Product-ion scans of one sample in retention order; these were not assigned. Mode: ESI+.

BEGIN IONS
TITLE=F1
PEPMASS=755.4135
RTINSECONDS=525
141.1160 81
153.1356 84
154.0942 64
168.9638 67
195.1156 67
200.2113 91
225.1426 67
239.1364 74
277.1440 67
279.2000 77
306.2502 64
316.1620 74
336.2039 71
337.1042 999
338.1066 202
338.1535 71
341.2647 84
343.2289 74
365.1392 172
411.3903 81
456.3512 67
502.3813 67
520.6691 77
560.9205 71
578.4501 91
589.2354 67
666.4381 91
717.5711 67
END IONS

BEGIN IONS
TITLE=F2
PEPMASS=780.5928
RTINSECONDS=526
115.1096 51
117.0907 120
173.1512 120
175.1331 84
184.0676 41
185.1292 52
233.1728 72
234.1785 43
323.2508 47
337.1067 76
355.0838 47
360.1786 43
364.8271 43
365.1364 999
366.1402 214
404.9994 47
407.2994 47
421.3707 45
432.2681 54
441.2849 52
445.3133 47
755.4417 45
772.0410 45
776.4890 60
777.5384 74
777.5997 60
779.0864 76
780.5917 643
END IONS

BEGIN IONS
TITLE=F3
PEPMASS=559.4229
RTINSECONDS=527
112.0859 91
115.1120 160
117.0894 84
127.0763 72
141.1129 999
157.0054 87
165.1632 114
176.1354 91
179.0659 80
210.1128 103
231.1942 91
238.2519 72
245.1355 84
246.9881 87
256.2474 76
263.1553 103
263.2585 76
276.2215 76
349.2576 80
413.9958 76
445.4045 72
465.3360 80
477.3502 160
512.9359 72
528.0314 72
548.3626 103
556.4166 87
557.8830 80
END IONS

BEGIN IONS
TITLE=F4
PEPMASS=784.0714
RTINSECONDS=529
115.0736 26
115.1115 40
116.1159 30
117.0913 87
136.0907 30
173.1529 113
175.1367 62
231.1945 31
233.1743 38
260.2380 36
271.1789 31
311.2251 38
337.1078 112
338.1071 62
365.1357 999
365.2869 28
366.1390 137
367.1429 46
429.2888 31
467.3898 44
471.3085 46
555.1672 31
772.5724 38
780.5899 402
781.0933 424
781.5912 304
782.0909 138
784.0751 142
END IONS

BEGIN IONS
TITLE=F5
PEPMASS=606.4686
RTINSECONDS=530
141.1208 72
173.1557 216
211.1487 66
214.1582 66
216.1852 78
226.1851 69
237.2249 78
254.7187 66
261.1208 69
270.2172 66
309.2045 69
326.8066 78
330.2319 78
356.7643 75
365.1349 138
366.1445 118
412.3831 81
515.0137 86
595.3956 69
597.9520 340
598.4550 213
598.9623 124
599.9550 69
600.9374 78
603.4124 98
604.4415 112
604.4764 130
606.4663 999
END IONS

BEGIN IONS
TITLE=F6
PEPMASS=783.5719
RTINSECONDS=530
115.1124 102
117.0927 56
121.0683 29
173.1541 111
174.1558 38
175.1313 49
175.1603 31
231.1972 57
233.1713 38
243.1751 29
270.2008 29
281.0570 28
311.2196 36
328.2639 28
337.1060 49
338.1211 29
356.7793 31
365.1354 999
366.1386 254
442.3018 35
471.3068 36
472.3119 38
668.8839 30
744.8610 34
780.5903 490
781.0970 551
781.5947 370
783.5692 458
END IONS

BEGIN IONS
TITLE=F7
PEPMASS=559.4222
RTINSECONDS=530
95.0821 77
112.0863 161
116.9818 85
119.0488 92
141.1132 999
142.1153 211
145.1023 135
149.1004 96
173.1449 92
175.1402 88
184.8940 81
187.1501 100
197.1148 85
206.9974 92
223.1216 73
241.2010 111
264.0559 88
285.8068 92
327.7562 88
335.1841 81
335.8761 92
357.0723 85
357.6962 88
435.1086 85
453.3831 77
521.4046 85
536.3239 96
556.3342 92
END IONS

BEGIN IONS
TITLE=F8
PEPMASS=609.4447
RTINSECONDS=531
127.1144 82
173.1532 243
205.1901 137
213.1469 140
214.1495 85
231.2022 147
291.2135 137
298.7361 150
301.2133 85
309.2045 89
327.7706 85
331.2498 92
366.1293 92
423.3635 339
510.2645 82
577.4733 127
594.5457 106
597.9486 202
598.1204 82
598.4533 277
598.9520 257
600.4282 89
606.4642 999
606.9658 893
607.4719 711
609.4460 934
END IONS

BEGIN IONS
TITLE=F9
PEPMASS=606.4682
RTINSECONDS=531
115.1131 137
117.0919 74
173.1536 131
175.1321 46
214.1479 53
231.1912 40
261.1133 40
261.7059 40
289.2438 78
291.2123 44
298.7415 55
301.2198 45
327.7670 52
328.2640 64
369.2688 48
394.8171 45
423.3741 49
441.2943 46
447.2876 41
597.9518 412
598.4569 358
598.9545 175
599.4642 64
600.4359 78
600.9305 109
601.4321 112
603.3652 60
606.4669 999
END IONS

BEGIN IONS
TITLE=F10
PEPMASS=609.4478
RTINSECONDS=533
115.1121 118
117.0917 75
173.1546 157
175.1315 55
231.1977 87
232.1978 49
233.1712 75
269.7191 100
270.2224 45
272.2025 42
298.7417 64
327.7563 43
423.3627 350
424.3615 122
443.8406 40
463.3652 45
577.4792 43
597.9532 237
598.4558 249
598.9553 172
599.4531 43
600.4318 187
600.9289 52
606.4681 599
606.9694 597
607.4151 70
607.4705 451
609.4467 999
END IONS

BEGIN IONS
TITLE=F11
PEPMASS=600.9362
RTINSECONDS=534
115.1118 329
117.0921 222
173.1544 781
174.1556 188
175.1340 184
181.0855 115
214.1559 213
231.1936 397
233.1739 329
269.7217 222
270.2227 192
272.1968 243
274.1961 115
298.7437 265
299.7401 120
301.2200 316
301.7229 120
317.1696 235
349.2546 192
365.1300 124
414.8240 128
487.3218 124
543.3789 201
597.4236 162
597.9531 474
598.4572 999
598.9554 252
600.9311 337
END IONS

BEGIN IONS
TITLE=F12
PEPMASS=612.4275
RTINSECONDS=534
115.1124 42
117.0909 65
173.1537 112
185.1338 42
214.1534 96
231.1931 58
243.1731 38
272.1963 46
277.2286 34
295.2230 54
301.2170 70
301.7141 44
337.1077 32
429.2957 56
441.2985 33
487.3200 32
501.3392 32
578.4833 47
600.4304 116
600.9337 117
601.4340 42
601.9297 35
608.4926 33
608.9459 999
609.4480 982
609.9481 531
610.4495 185
612.4298 372
END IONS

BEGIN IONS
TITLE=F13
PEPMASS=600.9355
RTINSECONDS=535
115.1123 377
117.0902 181
173.1532 999
174.1574 125
175.1326 181
212.1805 153
214.1546 217
231.1955 525
233.1754 344
241.2004 204
243.1737 405
251.1794 120
269.7193 313
270.2194 150
272.1978 290
289.2350 296
298.7391 270
299.2415 176
301.2148 163
309.2198 125
327.7606 133
365.1335 127
445.3176 125
597.4276 140
597.9555 581
598.4538 658
598.9556 438
600.9353 403
END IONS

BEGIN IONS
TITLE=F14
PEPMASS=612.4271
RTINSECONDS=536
115.1115 44
173.1513 54
175.1348 32
185.1318 51
214.1570 53
231.1957 45
233.1715 25
243.1759 47
272.1967 45
330.2326 43
330.7351 31
337.1066 25
359.2582 33
485.3483 24
564.3889 30
600.4323 120
600.9303 59
601.4352 103
601.9331 27
608.9449 589
609.4464 999
609.9493 512
610.4467 162
612.4253 285
END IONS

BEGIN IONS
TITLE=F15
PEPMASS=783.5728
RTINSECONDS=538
115.1126 44
116.1125 46
117.0900 67
173.1529 116
174.1583 46
175.1335 29
177.0892 42
214.1533 31
231.1969 48
233.1725 42
243.1750 29
270.7239 33
311.2215 36
330.2265 30
350.7361 31
365.1359 736
366.1409 144
407.2931 37
424.3229 31
501.3481 30
772.5848 30
773.0904 46
779.6369 31
779.8927 31
780.5931 597
781.0946 999
781.5959 355
783.5724 503
END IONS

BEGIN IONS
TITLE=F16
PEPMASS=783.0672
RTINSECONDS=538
115.1131 203
117.0883 51
118.1010 43
159.0675 45
173.1507 317
203.0998 48
233.1736 97
241.2042 51
255.1537 69
255.2339 46
365.1351 628
365.2133 42
365.6975 43
366.1401 208
367.1376 50
407.2978 40
641.9434 38
775.0460 94
780.0815 54
780.2324 50
780.5957 836
781.0966 870
781.4618 58
783.0710 999
END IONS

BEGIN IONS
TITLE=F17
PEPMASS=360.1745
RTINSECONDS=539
105.0332 516
106.0371 149
107.9702 36
136.0721 30
162.8106 30
163.0758 999
164.0785 190
165.0852 29
184.8994 33
192.9472 33
201.1522 32
215.9105 38
226.9483 32
232.0779 32
255.2299 35
344.3093 30
END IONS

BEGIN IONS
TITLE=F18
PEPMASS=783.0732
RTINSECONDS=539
115.0766 26
115.1112 138
117.0916 67
173.1534 160
174.1547 72
175.1314 50
231.1936 32
233.1700 33
289.2372 34
291.2200 34
327.7635 38
337.1061 44
337.2682 25
365.1366 496
366.1396 168
367.1415 43
543.4034 37
737.4799 29
772.0886 31
773.0848 32
775.5780 25
779.6201 29
780.4814 25
780.5925 861
781.0969 772
781.3915 29
781.4550 33
783.0709 999
END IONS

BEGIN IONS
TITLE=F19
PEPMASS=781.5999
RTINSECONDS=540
115.1106 538
117.0918 265
159.1377 140
173.1515 206
174.1467 98
231.1944 164
233.1758 87
236.1452 87
278.7319 84
292.8683 87
337.0983 115
359.7562 87
365.1360 999
366.1405 119
442.3047 87
603.3835 84
621.4356 84
657.2162 98
736.5550 129
759.3488 94
772.0792 283
774.5655 80
775.0328 87
778.2402 87
781.5959 842
END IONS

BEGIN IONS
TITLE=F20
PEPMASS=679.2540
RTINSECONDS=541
185.1293 86
205.1251 104
206.1401 78
251.0511 146
273.1831 81
278.2010 69
298.7431 140
307.1115 72
327.0782 224
328.0859 155
337.1021 537
338.1077 98
339.1148 116
365.1344 999
366.1397 331
383.1409 245
384.1355 143
431.2684 81
439.1993 271
440.2050 164
442.2546 78
495.2646 101
496.2697 72
551.3304 89
607.3913 122
663.4516 647
664.4566 170
665.4604 92
END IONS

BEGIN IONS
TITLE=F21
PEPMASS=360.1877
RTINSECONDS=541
105.0330 436
106.0380 28
126.8523 35
141.1137 29
163.0755 999
164.0792 109
165.0814 29
171.1132 37
330.2121 32
END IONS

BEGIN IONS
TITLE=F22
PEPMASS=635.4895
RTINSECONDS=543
115.1097 69
117.0919 79
125.0982 35
173.1545 128
199.1690 34
201.1663 34
211.0982 69
233.1695 34
241.1948 37
269.7190 38
272.1948 37
298.7371 78
337.1051 57
338.1134 34
356.7755 35
357.2939 38
530.8951 35
575.2461 35
623.9691 38
626.4665 35
626.9761 181
627.4791 184
627.9691 57
628.4895 62
628.9722 69
629.9565 37
633.4769 127
635.4915 999
END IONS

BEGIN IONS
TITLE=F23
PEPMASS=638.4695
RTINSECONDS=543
117.0921 237
131.0880 81
173.1547 156
211.0995 84
231.1936 136
243.1769 91
283.2630 104
298.7498 78
325.1924 117
325.2772 81
357.2714 81
391.1396 78
406.3796 84
464.3756 81
473.3649 84
626.9711 253
627.4790 221
627.7909 81
627.9815 175
628.4634 88
635.4866 928
635.5450 153
635.9899 999
636.4984 577
636.5643 214
636.6495 107
636.8502 84
638.4735 925
END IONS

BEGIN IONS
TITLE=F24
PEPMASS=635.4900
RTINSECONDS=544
115.1115 75
117.0921 49
173.1551 56
174.1529 21
175.1351 24
214.1523 26
231.1958 23
233.1774 54
269.7194 27
270.2154 32
283.2632 18
347.2803 21
357.2838 29
626.9745 204
627.4741 107
627.9775 55
628.4829 31
629.4423 32
629.9570 52
633.4422 29
633.5490 19
635.4888 999
END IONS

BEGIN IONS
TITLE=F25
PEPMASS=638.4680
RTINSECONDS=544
115.1119 53
117.0883 54
173.1514 161
175.1342 44
214.1571 59
231.1966 130
233.1731 72
255.1590 57
291.2081 53
294.2546 39
298.7347 53
327.7623 71
356.7734 50
369.2609 41
626.9770 235
627.4738 106
627.9835 41
629.4515 128
629.9419 41
630.4559 50
630.9558 44
635.4871 999
635.5505 83
635.9907 553
636.3985 40
636.4915 483
636.5616 45
638.4684 936
END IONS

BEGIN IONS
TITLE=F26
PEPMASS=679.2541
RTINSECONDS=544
97.0699 50
127.0807 55
173.1568 64
187.1337 52
203.1819 52
206.1514 57
215.1748 52
239.1764 57
243.1130 59
243.1755 55
307.1102 71
327.0795 130
337.1056 618
337.1816 59
338.1106 176
339.2403 62
345.9157 94
365.1342 999
366.1380 146
439.2006 146
494.3652 57
495.2731 107
502.3902 68
570.4396 57
658.3989 52
663.4561 274
676.4553 59
677.4373 80
END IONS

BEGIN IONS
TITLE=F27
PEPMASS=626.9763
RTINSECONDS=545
105.9479 101
115.1110 310
116.1175 97
117.0907 242
133.0860 105
173.1540 838
175.1323 193
223.0642 109
231.1940 415
233.1749 250
269.7171 306
270.2372 101
272.1982 105
272.7035 117
289.2348 201
298.7356 254
301.2049 109
327.7561 157
330.2389 185
348.2829 97
359.2605 101
360.2691 113
369.2552 141
388.3175 109
411.3640 105
423.3604 226
453.3619 101
626.9778 999
END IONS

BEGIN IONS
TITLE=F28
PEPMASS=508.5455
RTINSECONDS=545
103.0961 67
124.1106 64
141.1113 79
158.9672 64
172.9648 58
181.1284 70
188.9988 58
191.1369 64
195.0934 61
233.2211 64
242.8434 58
253.9229 58
256.2645 140
261.1883 58
264.1270 70
284.2996 98
297.1369 73
336.0583 79
347.3411 70
365.1352 73
377.3318 58
426.4140 61
469.3246 67
508.5450 999
END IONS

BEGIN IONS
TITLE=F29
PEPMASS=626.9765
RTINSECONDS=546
115.1116 174
117.0925 142
173.1537 643
174.1579 98
175.1337 79
214.1552 123
215.1631 83
231.1950 301
232.1960 89
233.1758 125
241.1946 85
269.7197 174
270.2179 79
271.2214 83
272.1943 138
283.2620 91
289.2403 102
298.7411 161
299.2303 85
301.2187 168
313.2012 76
327.7610 148
328.2690 83
330.2372 93
347.2859 89
405.3191 95
485.3459 66
626.9758 999
END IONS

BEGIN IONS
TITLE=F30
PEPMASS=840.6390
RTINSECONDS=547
149.0930 85
179.1269 85
201.1098 73
215.1835 73
227.2013 999
228.2010 305
229.2024 108
244.1619 77
249.2239 96
255.2332 73
302.2169 73
337.0930 93
346.9778 85
363.2375 81
369.2547 96
386.8025 73
488.3317 77
615.4918 77
621.4103 77
709.8055 85
714.6713 81
824.3358 77
832.6339 73
837.6281 81
837.6841 127
837.9838 85
839.0711 81
840.6408 791
END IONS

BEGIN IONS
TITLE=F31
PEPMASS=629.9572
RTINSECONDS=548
115.0747 95
115.1122 249
117.0911 187
173.1537 999
174.1588 203
176.1385 108
214.1570 121
231.1960 443
233.1759 135
243.1792 165
269.7189 490
270.2234 117
272.1959 243
283.2625 128
289.2378 157
291.2156 139
298.7401 249
299.2433 101
301.2171 110
330.2369 249
347.2783 108
349.2445 97
359.2682 108
411.3622 110
626.9767 569
627.4781 767
627.9818 527
629.9538 311
END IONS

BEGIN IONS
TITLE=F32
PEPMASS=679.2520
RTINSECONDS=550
115.1141 57
141.1137 48
173.1516 73
175.1333 52
180.1370 50
185.1374 64
233.1748 55
248.8758 50
251.1866 61
281.2437 48
307.7274 59
310.2823 48
323.2937 48
337.1044 482
337.8649 57
338.1093 184
346.7892 48
365.1368 999
366.1378 269
367.1390 59
439.2057 59
451.3069 59
495.2588 75
507.3807 55
595.4247 50
663.4501 100
675.3737 71
676.3749 75
END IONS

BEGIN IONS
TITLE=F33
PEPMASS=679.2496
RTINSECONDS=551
119.0879 33
139.1109 25
151.0979 26
173.1609 26
226.1253 27
241.1979 33
255.2235 27
285.2457 27
337.1060 425
338.1074 169
365.1350 999
366.1404 218
427.2808 26
488.3891 26
495.2693 43
551.3288 67
663.4463 54
664.4686 44
665.4603 35
674.2372 27
675.3716 68
675.4821 31
676.4653 36
676.5745 35
677.3663 42
677.4198 29
677.4572 36
677.5019 41
END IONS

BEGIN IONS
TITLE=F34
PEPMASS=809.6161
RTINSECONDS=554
115.1074 139
116.1146 242
159.1401 157
173.1526 388
175.1339 266
177.1579 151
209.1512 139
217.1919 151
227.1994 218
231.1952 145
255.2329 170
257.1519 139
283.2634 139
360.2501 145
365.1343 999
366.1393 315
467.0142 139
517.3670 157
546.4317 145
589.9498 151
620.4543 164
622.4666 145
639.8439 145
806.5397 164
806.6631 151
807.4436 533
807.5556 260
809.6162 884
END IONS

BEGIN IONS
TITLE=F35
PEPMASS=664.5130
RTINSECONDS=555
95.0472 35
115.1125 56
117.0887 44
133.1058 37
173.1548 67
175.1348 54
231.1982 69
233.1770 72
269.7238 36
289.2376 39
341.2648 35
365.1324 30
438.0039 31
655.7081 39
655.9988 111
656.5026 61
656.9955 113
657.1599 30
658.9727 45
659.1441 29
659.5117 34
661.5201 35
661.5729 46
662.0416 34
662.4386 35
662.4968 37
662.5424 57
664.5087 999
END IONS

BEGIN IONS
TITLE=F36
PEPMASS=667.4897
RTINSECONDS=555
115.1134 39
117.0918 68
173.1534 103
175.1386 57
231.1961 78
233.1737 33
241.2028 32
252.1706 33
254.1795 33
269.7107 34
272.1956 31
291.2093 34
301.2189 54
356.7727 48
365.1385 36
368.2606 32
656.0003 125
656.4977 223
657.0004 56
657.3026 31
657.5067 64
658.4694 111
664.5085 999
665.0101 920
665.5113 580
667.4886 673
END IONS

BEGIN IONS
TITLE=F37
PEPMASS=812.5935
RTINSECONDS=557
115.1116 214
141.1491 83
173.1549 297
175.1314 130
221.1391 83
231.1949 130
337.1011 112
338.1098 83
356.7831 90
365.1339 358
366.1364 80
387.2682 83
413.2678 80
429.2962 170
476.2937 90
480.4074 87
487.3231 109
499.3380 80
584.3038 90
766.5980 83
797.3259 87
801.6040 127
808.6128 112
809.6152 887
810.1144 977
810.6177 999
810.9026 87
812.5933 565
END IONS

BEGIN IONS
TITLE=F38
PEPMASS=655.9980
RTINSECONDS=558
115.1108 282
117.0913 69
173.1538 475
174.1582 61
231.1938 179
232.1969 110
233.1754 121
269.7167 79
272.1951 54
289.2380 140
298.7383 179
299.2409 85
301.7144 69
307.2706 61
327.7628 85
330.7397 94
337.1060 108
338.1083 165
339.1106 56
347.2791 83
356.7776 117
365.1348 63
385.8139 83
386.2945 56
401.2285 67
429.2868 67
653.5301 85
655.9965 999
END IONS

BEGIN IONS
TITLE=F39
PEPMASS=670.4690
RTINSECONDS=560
115.1112 27
173.1554 24
174.1542 12
175.1340 11
214.1510 11
231.1938 32
243.1744 11
272.7036 12
301.2176 14
369.2640 14
371.2361 16
429.2799 16
430.2835 11
445.3136 17
654.4869 13
658.4711 40
658.9752 34
659.4757 32
660.4709 13
666.9879 582
667.4905 999
667.8842 13
667.9898 267
668.4907 122
668.5972 12
670.4697 147
END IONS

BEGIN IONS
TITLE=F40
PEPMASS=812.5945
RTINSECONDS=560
115.1109 91
173.1521 97
174.1573 48
175.1261 39
231.1962 70
233.1731 77
241.2072 33
251.1785 40
270.2269 33
289.2390 36
327.2201 30
365.1340 618
366.1375 228
367.1284 38
427.3054 34
428.3021 36
470.3330 38
499.3389 90
500.3408 38
501.3552 43
646.5458 32
704.3234 33
801.5892 31
803.5923 34
809.6128 706
810.1157 999
810.6160 480
812.5931 606
END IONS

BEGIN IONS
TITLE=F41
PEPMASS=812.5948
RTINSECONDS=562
115.0745 18
115.1109 100
117.0901 44
173.1552 44
175.1304 66
231.1968 64
233.1770 39
234.1754 31
289.2363 21
301.7091 18
311.2154 23
347.2804 39
365.1397 44
369.2520 18
416.7876 19
429.2789 18
499.3415 20
500.3667 26
801.0986 24
801.6030 34
805.0865 18
808.5798 26
809.5380 24
809.6131 674
810.1165 999
810.5378 24
810.6169 463
812.5935 822
END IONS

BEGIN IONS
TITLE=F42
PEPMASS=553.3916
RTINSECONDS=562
165.1605 90
181.0481 90
185.0751 90
198.8605 98
202.1035 102
213.1584 98
263.2406 98
264.2626 179
280.2641 102
296.6914 102
310.2751 94
313.1773 213
313.2944 115
445.2868 120
508.5476 145
509.4174 98
517.4711 107
528.0104 94
532.5134 90
534.4833 128
535.4894 98
536.4894 149
536.9916 98
537.5262 90
551.0661 184
551.5129 98
551.5979 120
553.3870 999
END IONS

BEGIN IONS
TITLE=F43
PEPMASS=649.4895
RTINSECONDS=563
101.0972 80
117.0918 68
118.0929 63
119.0835 63
141.1126 60
209.1828 80
255.2365 66
261.1079 66
269.2636 71
281.2458 68
290.2337 63
305.1795 63
307.7412 63
337.1046 999
338.1052 283
339.1122 71
367.3379 63
378.1123 66
532.3895 80
610.5889 77
633.6530 66
640.9762 63
646.4960 94
646.5363 111
647.0157 108
647.4855 63
647.5363 100
649.4827 508
END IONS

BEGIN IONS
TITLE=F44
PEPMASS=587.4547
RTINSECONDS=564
112.0866 205
113.1006 49
117.0935 40
141.1134 999
142.1163 110
149.0275 57
157.1049 44
175.1234 39
185.1372 39
197.1872 40
202.0978 49
227.1967 53
229.1579 42
239.2367 44
247.8228 48
255.2328 40
281.2436 84
283.2603 77
286.8528 48
287.1762 40
289.2115 42
307.9608 44
313.3083 68
420.8278 48
542.4232 48
569.5327 49
585.4371 82
585.4910 73
END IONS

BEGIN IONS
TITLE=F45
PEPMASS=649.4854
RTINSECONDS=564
111.1113 93
117.0914 81
123.1135 116
141.1145 77
173.1489 85
174.1538 93
175.1312 81
231.1940 85
237.1175 89
261.1109 89
269.2503 81
289.1980 73
294.9848 73
337.1046 999
338.1070 208
379.3619 77
550.3286 96
580.0577 81
583.4337 77
612.5504 81
636.1324 96
639.3660 89
641.9678 108
646.4938 170
647.4114 93
647.5085 123
647.5967 120
649.4839 509
END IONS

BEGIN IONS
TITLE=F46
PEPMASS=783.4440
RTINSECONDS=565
115.1161 63
154.0867 44
173.0797 42
177.0890 37
182.8905 35
190.0196 41
191.1752 42
243.9568 35
255.2201 48
264.1041 37
286.2066 46
329.2334 44
336.9369 41
337.1053 999
338.1091 323
339.1083 61
340.1196 39
388.3328 39
395.2987 50
407.3713 37
445.2258 42
463.3433 44
469.3335 118
492.8542 46
499.4841 39
554.3049 37
647.4908 44
677.4827 37
END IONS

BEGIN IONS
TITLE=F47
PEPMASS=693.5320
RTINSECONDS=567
117.0915 99
141.1140 57
173.1525 95
175.1386 54
226.1462 57
231.1951 52
233.1736 66
255.2314 66
298.7498 62
308.2472 54
309.2883 57
371.2408 71
374.9180 52
436.3827 52
471.3167 64
490.9540 52
492.3516 59
524.3870 62
646.9855 57
685.0263 71
685.5208 78
686.0109 107
686.5126 54
690.6052 66
691.1412 62
691.4973 54
691.5931 104
693.5307 999
END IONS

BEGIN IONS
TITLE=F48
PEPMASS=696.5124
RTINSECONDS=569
115.1114 61
117.0909 52
159.1401 25
173.1543 127
175.1331 28
231.1938 38
233.1729 52
269.7147 34
298.7399 28
301.7124 27
327.7583 24
330.2388 27
371.2407 21
394.8049 25
463.3605 31
679.4633 50
680.4495 30
685.0192 138
685.5187 65
686.0215 54
687.5027 27
687.9932 23
693.5292 868
693.9514 22
694.0314 999
694.5352 377
694.8518 27
696.5090 701
END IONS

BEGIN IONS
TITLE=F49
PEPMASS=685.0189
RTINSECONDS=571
115.1120 194
117.0921 130
173.1530 356
174.1560 130
214.1562 100
231.1962 154
233.1761 121
269.7173 143
272.1979 162
291.2195 113
298.7376 127
327.7578 105
328.2619 108
330.2363 92
337.1064 111
339.7457 108
356.7794 121
359.2638 111
676.4999 89
677.1793 119
677.8555 116
678.1471 116
681.5863 84
682.0120 100
682.8476 124
683.0275 140
683.5119 186
685.0193 999
END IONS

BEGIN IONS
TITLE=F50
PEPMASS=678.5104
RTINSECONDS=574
111.0799 37
115.1110 41
173.1571 40
177.0891 38
226.9092 37
231.1921 52
287.2404 35
289.2319 57
300.2328 35
309.2778 48
337.1047 619
338.1109 123
339.1118 46
365.1354 999
366.1406 226
367.1435 80
399.2977 43
444.8338 55
495.2495 43
496.2704 46
551.3334 49
607.3765 65
660.5792 46
663.4532 69
675.4685 37
675.9935 43
676.5078 69
678.5009 138
END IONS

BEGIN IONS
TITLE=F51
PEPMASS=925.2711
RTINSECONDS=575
229.9162 68
236.9579 58
245.9354 60
247.9315 134
248.9179 79
250.9090 77
266.9976 137
285.0086 52
319.9346 111
321.9301 95
341.9343 116
371.1002 158
372.1018 63
433.9408 123
445.1200 110
446.1152 55
453.9487 77
525.9466 60
545.9578 79
563.9642 86
565.9623 77
657.9695 92
677.9727 228
678.9772 71
769.9858 63
789.9914 240
922.0107 999
923.0103 360
END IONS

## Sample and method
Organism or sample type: Homo sapiens
Acquired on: maXis
Sample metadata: material: skin swab
Title: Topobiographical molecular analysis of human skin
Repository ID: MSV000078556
